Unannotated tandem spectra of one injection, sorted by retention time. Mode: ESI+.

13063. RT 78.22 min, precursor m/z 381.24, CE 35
No.	m/z	intensità
1	364.13	6
2	363.29	100
3	308.33	5
4	307.05	6
5	291.15	5
6	284.87	26

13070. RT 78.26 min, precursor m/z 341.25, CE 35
No.	m/z	intensità
1	325.22	100

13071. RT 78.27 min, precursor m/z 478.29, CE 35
No.	m/z	intensità
1	460.30	6
2	337.30	100

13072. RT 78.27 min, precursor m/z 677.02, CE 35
No.	m/z	intensità
1	659.40	100
2	658.72	89
3	643.47	58
4	633.17	24
5	632.56	48
6	623.43	31
7	616.42	15
8	603.19	18
9	600.12	20
10	589.59	50
11	588.33	18
12	559.89	30
13	511.38	29
14	496.98	17
15	476.26	36
16	475.22	21
17	463.17	20
18	452.47	14
19	434.15	20
20	391.28	29
21	334.24	29
22	299.40	40

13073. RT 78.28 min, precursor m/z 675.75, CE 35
No.	m/z	intensità
1	675.52	34
2	658.50	66
3	657.30	100
4	615.57	30
5	601.34	31
6	597.23	41
7	596.34	21
8	588.44	17
9	569.22	26
10	568.36	22
11	554.16	23
12	553.40	73
13	497.92	16
14	466.95	67
15	459.35	38
16	455.26	37
17	393.04	55
18	383.24	25
19	365.14	36
20	293.32	38
21	281.09	17
22	206.03	21

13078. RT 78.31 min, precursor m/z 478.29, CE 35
No.	m/z	intensità
1	460.25	4
2	337.26	100

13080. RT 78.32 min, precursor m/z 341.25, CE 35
No.	m/z	intensità
1	325.26	100
2	307.18	5

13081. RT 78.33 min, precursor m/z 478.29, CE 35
No.	m/z	intensità
1	461.33	5
2	338.28	100
3	337.31	19

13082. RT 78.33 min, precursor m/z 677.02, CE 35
No.	m/z	intensità
1	659.51	37
2	658.55	84
3	645.22	27
4	640.07	22
5	617.69	52
6	612.03	100
7	587.19	29
8	569.75	70
9	567.12	100
10	561.50	30
11	529.37	28
12	517.20	43
13	515.06	39
14	508.92	33
15	475.43	28
16	465.49	38
17	417.38	63
18	395.37	29
19	352.28	26
20	345.22	57
21	335.24	23
22	275.35	45

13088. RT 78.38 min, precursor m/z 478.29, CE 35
No.	m/z	intensità
1	337.24	100

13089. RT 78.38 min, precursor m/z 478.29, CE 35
No.	m/z	intensità
1	461.22	4
2	338.27	100
3	337.24	21

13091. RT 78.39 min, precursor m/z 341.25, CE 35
No.	m/z	intensità
1	325.23	100

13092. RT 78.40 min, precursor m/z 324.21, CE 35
No.	m/z	intensità
1	268.14	100
2	212.01	5

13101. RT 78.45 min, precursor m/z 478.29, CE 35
No.	m/z	intensità
1	461.24	5
2	338.26	100
3	337.28	44

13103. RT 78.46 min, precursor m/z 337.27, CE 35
No.	m/z	intensità
1	319.23	100
2	263.21	99
3	245.18	88
4	221.24	18
5	189.10	34
6	180.97	19
7	176.98	18
8	175.07	94
9	163.01	57
10	160.96	88
11	151.01	27
12	149.13	54
13	147.04	64
14	136.92	32
15	134.95	49
16	133.03	69
17	123.07	52
18	120.96	77
19	118.97	36
20	108.98	59
21	106.97	35
22	104.96	31

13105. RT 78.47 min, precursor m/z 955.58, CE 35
No.	m/z	intensità
1	938.03	15
2	931.24	10
3	911.59	7
4	825.15	9
5	767.06	8
6	738.31	7
7	713.41	5
8	706.67	6
9	681.29	8
10	581.35	4
11	549.21	12
12	478.19	100
13	460.69	15
14	436.96	6
15	337.42	75

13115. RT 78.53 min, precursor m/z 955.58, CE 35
No.	m/z	intensità
1	936.90	5
2	909.74	7
3	894.19	24
4	892.82	14
5	877.47	5
6	816.95	9
7	815.08	15
8	775.59	13
9	695.53	5
10	549.24	10
11	478.16	100
12	337.23	64

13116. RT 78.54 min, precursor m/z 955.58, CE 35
No.	m/z	intensità
1	937.93	5
2	937.26	6
3	869.33	15
4	867.70	22
5	788.57	16
6	699.46	11
7	533.76	9
8	510.43	11
9	479.31	100
10	478.15	43
11	460.03	5
12	338.31	29
13	337.28	21

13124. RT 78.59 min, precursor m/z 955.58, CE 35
No.	m/z	intensità
1	924.01	22
2	779.61	7
3	698.02	8
4	478.09	100
5	409.22	7
6	387.09	8
7	337.22	42

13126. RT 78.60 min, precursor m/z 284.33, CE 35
No.	m/z	intensità
1	284.29	100
2	267.15	10
3	266.11	22
4	256.12	5
5	255.46	2
6	248.17	5
7	240.72	2
8	239.09	4
9	238.09	4
10	236.26	2
11	225.20	1
12	223.93	3
13	207.03	2
14	195.11	5
15	186.00	2
16	178.13	2
17	173.84	2
18	171.85	2
19	166.01	3
20	160.11	1
21	100.88	1
22	96.91	1

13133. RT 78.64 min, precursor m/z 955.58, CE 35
No.	m/z	intensità
1	938.66	69
2	937.75	100
3	836.51	9
4	580.26	18
5	479.17	52
6	478.07	45
7	338.60	54
8	337.24	30

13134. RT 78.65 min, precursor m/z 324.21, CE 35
No.	m/z	intensità
1	268.14	100

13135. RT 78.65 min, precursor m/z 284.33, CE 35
No.	m/z	intensità
1	284.32	100
2	267.07	11
3	266.15	24
4	256.11	5
5	248.31	5
6	242.17	4
7	239.92	2
8	238.17	5
9	235.79	2
10	230.01	3
11	225.45	5
12	224.13	2
13	222.82	2
14	221.82	3
15	211.25	2
16	195.04	10
17	193.96	2
18	187.28	2
19	124.13	3
20	109.91	2
21	101.98	2
22	84.88	2

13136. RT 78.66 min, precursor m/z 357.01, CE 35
No.	m/z	intensità
1	347.96	5
2	339.32	100
3	338.26	64
4	333.17	5
5	332.39	5
6	328.18	5
7	325.29	6
8	321.31	10
9	320.69	5
10	315.88	8
11	314.95	20
12	287.00	5
13	283.05	5
14	271.31	5
15	269.17	14
16	266.84	46
17	209.02	5
18	170.93	14
19	136.78	5
20	131.04	6
21	128.74	8
22	112.81	7

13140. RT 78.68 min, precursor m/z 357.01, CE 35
No.	m/z	intensità
1	339.24	100
2	338.27	82
3	333.18	5
4	328.40	4
5	325.39	4
6	320.98	11
7	316.14	5
8	315.24	18
9	307.16	4
10	283.49	6
11	269.02	4
12	266.83	23
13	254.30	5
14	203.06	6
15	171.06	13
16	131.00	4
17	112.84	14

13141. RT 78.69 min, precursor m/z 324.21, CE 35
No.	m/z	intensità
1	268.14	100

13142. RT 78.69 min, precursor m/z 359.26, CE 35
No.	m/z	intensità
1	341.28	100
2	323.22	8
3	313.29	4
4	268.92	14
5	265.29	4
6	251.19	13
7	213.12	4
8	172.70	4
9	146.90	4
10	120.95	4

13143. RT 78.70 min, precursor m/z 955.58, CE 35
No.	m/z	intensità
1	939.54	21
2	938.28	12
3	921.23	15
4	920.17	8
5	913.44	20
6	912.46	20
7	910.05	8
8	798.14	24
9	775.93	7
10	766.29	44
11	740.60	11
12	721.61	10
13	619.33	18
14	612.84	100
15	601.41	14
16	597.69	18
17	549.17	9
18	508.17	16
19	479.27	10
20	478.31	56
21	338.22	38
22	337.39	8

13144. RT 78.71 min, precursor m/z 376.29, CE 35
No.	m/z	intensità
1	367.36	15
2	359.10	100
3	358.08	60
4	355.39	11
5	349.25	20
6	348.52	38
7	344.73	28
8	341.00	74
9	334.58	15
10	328.27	17
11	327.34	28
12	326.63	16
13	321.52	17
14	299.25	10
15	289.21	11
16	285.74	15
17	278.24	15
18	276.40	11
19	180.22	10
20	156.86	15
21	137.92	13
22	112.96	12

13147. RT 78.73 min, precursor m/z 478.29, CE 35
No.	m/z	intensità
1	337.31	100

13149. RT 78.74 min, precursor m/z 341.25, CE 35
No.	m/z	intensità
1	325.31	100
2	307.24	4

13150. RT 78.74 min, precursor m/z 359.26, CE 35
No.	m/z	intensità
1	341.22	100
2	323.15	4
3	315.27	5
4	313.41	5
5	271.11	5
6	269.06	19
7	265.24	12
8	251.20	18
9	247.32	6
10	170.99	9

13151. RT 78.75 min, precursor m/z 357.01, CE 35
No.	m/z	intensità
1	339.30	100
2	338.21	81
3	329.24	5
4	321.34	9
5	320.38	11
6	315.87	4
7	315.13	15
8	314.14	5
9	288.84	6
10	283.04	6
11	269.09	7
12	266.89	46
13	263.14	6
14	245.30	4
15	215.08	5
16	170.97	9
17	168.95	6
18	160.90	8
19	147.00	7
20	131.07	6
21	128.94	9
22	112.69	20

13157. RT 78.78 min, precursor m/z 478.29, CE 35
No.	m/z	intensità
1	460.23	5
2	337.24	100

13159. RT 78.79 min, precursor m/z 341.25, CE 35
No.	m/z	intensità
1	325.23	100
2	307.36	4

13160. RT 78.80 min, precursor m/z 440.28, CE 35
No.	m/z	intensità
1	422.22	100
2	380.49	4
3	379.07	11
4	349.70	11
5	299.28	50
6	275.13	7

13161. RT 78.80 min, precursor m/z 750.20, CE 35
No.	m/z	intensità
1	736.53	81
2	731.80	46
3	731.16	53
4	696.36	41
5	686.38	45
6	684.54	61
7	670.15	48
8	662.78	39
9	638.48	72
10	600.58	64
11	580.13	52
12	551.31	52
13	537.34	74
14	509.41	100
15	422.37	52
16	401.36	59
17	390.84	48
18	381.38	54
19	379.22	42
20	374.97	44
21	357.34	41
22	298.95	46

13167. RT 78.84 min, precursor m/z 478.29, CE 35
No.	m/z	intensità
1	337.27	100

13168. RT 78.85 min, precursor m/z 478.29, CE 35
No.	m/z	intensità
1	461.17	5
2	338.27	100
3	337.45	32

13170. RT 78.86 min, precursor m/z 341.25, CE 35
No.	m/z	intensità
1	325.22	100
2	307.20	5

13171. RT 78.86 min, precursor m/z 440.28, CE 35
No.	m/z	intensità
1	422.12	100
2	299.22	72

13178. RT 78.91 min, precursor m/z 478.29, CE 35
No.	m/z	intensità
1	461.12	11
2	338.27	100
3	337.36	22
4	317.17	7

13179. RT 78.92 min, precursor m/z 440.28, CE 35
No.	m/z	intensità
1	431.21	6
2	422.16	100
3	299.29	76

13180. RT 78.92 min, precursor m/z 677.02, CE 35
No.	m/z	intensità
1	677.02	62
2	655.91	52
3	653.38	52
4	645.23	59
5	641.49	54
6	633.24	100
7	631.34	47
8	627.40	71
9	619.60	35
10	616.63	33
11	595.35	43
12	589.71	32
13	569.75	38
14	561.06	32
15	558.47	40
16	549.45	42
17	526.99	37
18	511.45	47
19	495.56	53
20	466.60	46
21	400.58	38
22	363.27	64

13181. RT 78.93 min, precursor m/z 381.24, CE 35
No.	m/z	intensità
1	364.20	9
2	363.30	100
3	335.12	5

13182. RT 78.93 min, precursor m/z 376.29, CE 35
No.	m/z	intensità
1	366.63	30
2	359.08	69
3	358.13	100
4	353.36	19
5	341.27	41
6	340.52	15
7	335.35	17
8	334.61	29
9	331.16	9
10	330.17	20
11	327.18	30
12	316.28	9
13	312.79	9
14	308.39	23
15	302.18	10
16	301.42	13
17	293.22	18
18	282.53	15
19	257.21	9
20	229.25	11
21	169.08	11
22	137.03	10

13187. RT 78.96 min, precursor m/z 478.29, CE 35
No.	m/z	intensità
1	461.19	10
2	338.37	100
3	337.26	16
4	317.18	11

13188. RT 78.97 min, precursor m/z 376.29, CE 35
No.	m/z	intensità
1	359.75	28
2	359.01	44
3	358.11	100
4	341.15	54
5	338.37	11
6	335.14	14
7	330.23	20
8	326.96	30
9	325.84	9
10	313.40	12
11	291.29	13
12	262.21	13
13	257.10	14
14	239.18	16
15	231.98	11
16	228.88	8
17	189.00	10
18	183.25	18
19	179.12	10
20	173.16	7
21	169.09	12
22	113.09	8

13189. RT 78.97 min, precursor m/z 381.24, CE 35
No.	m/z	intensità
1	364.35	8
2	363.25	100
3	339.96	4
4	335.24	4
5	323.15	4

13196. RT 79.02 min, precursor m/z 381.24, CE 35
No.	m/z	intensità
1	364.23	6
2	363.24	100
3	353.24	6
4	290.80	5

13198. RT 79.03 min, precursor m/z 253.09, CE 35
No.	m/z	intensità
1	239.05	4
2	235.97	100
3	226.19	7
4	218.01	21
5	209.99	7
6	207.95	7
7	205.95	52
8	190.02	5
9	187.88	9
10	176.11	14
11	172.08	5
12	162.00	9
13	151.99	8
14	150.88	9

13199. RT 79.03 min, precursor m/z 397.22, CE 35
No.	m/z	intensità
1	380.33	10
2	379.34	100
3	378.58	15
4	361.22	6
5	355.97	8
6	353.42	10
7	351.22	5
8	349.00	4
9	339.49	6
10	320.95	5
11	313.24	6
12	306.82	9
13	303.40	11
14	295.39	8
15	283.08	7
16	281.32	5
17	273.35	5
18	266.94	6
19	265.15	7
20	236.99	6
21	213.08	5
22	208.92	6

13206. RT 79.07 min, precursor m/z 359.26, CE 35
No.	m/z	intensità
1	341.20	100
2	323.12	7
3	265.27	12
4	251.08	9

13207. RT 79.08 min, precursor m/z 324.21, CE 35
No.	m/z	intensità
1	268.11	100

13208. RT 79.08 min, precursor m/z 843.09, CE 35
No.	m/z	intensità
1	828.85	96
2	825.47	72
3	816.45	38
4	809.54	15
5	795.07	15
6	762.25	20
7	750.11	18
8	708.21	24
9	696.04	49
10	684.17	58
11	671.51	24
12	655.74	95
13	637.58	46
14	634.05	12
15	623.46	59
16	523.46	26
17	509.43	100
18	337.09	12

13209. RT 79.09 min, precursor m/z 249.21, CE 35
No.	m/z	intensità
1	231.07	22
2	221.13	8
3	191.12	6
4	188.91	5
5	175.00	9
6	172.94	100
7	116.89	10
8	114.91	22
9	100.77	6

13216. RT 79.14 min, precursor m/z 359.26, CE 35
No.	m/z	intensità
1	342.22	6
2	341.29	100
3	340.69	10
4	323.13	7
5	317.98	6
6	265.19	6
7	251.26	18
8	247.20	7

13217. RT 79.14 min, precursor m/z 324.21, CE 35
No.	m/z	intensità
1	268.14	100

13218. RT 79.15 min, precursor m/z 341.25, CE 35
No.	m/z	intensità
1	324.18	100
2	306.27	4

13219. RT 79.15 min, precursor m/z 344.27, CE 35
No.	m/z	intensità
1	326.18	100
2	308.22	6

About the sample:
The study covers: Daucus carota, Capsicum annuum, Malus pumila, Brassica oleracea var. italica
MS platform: LTQ-FT (Thermo Fisher Scientific)
Run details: organism: Allium cepa; isolate: KDRI2022_SE62_KP012; tissue: peeled bulb
Title: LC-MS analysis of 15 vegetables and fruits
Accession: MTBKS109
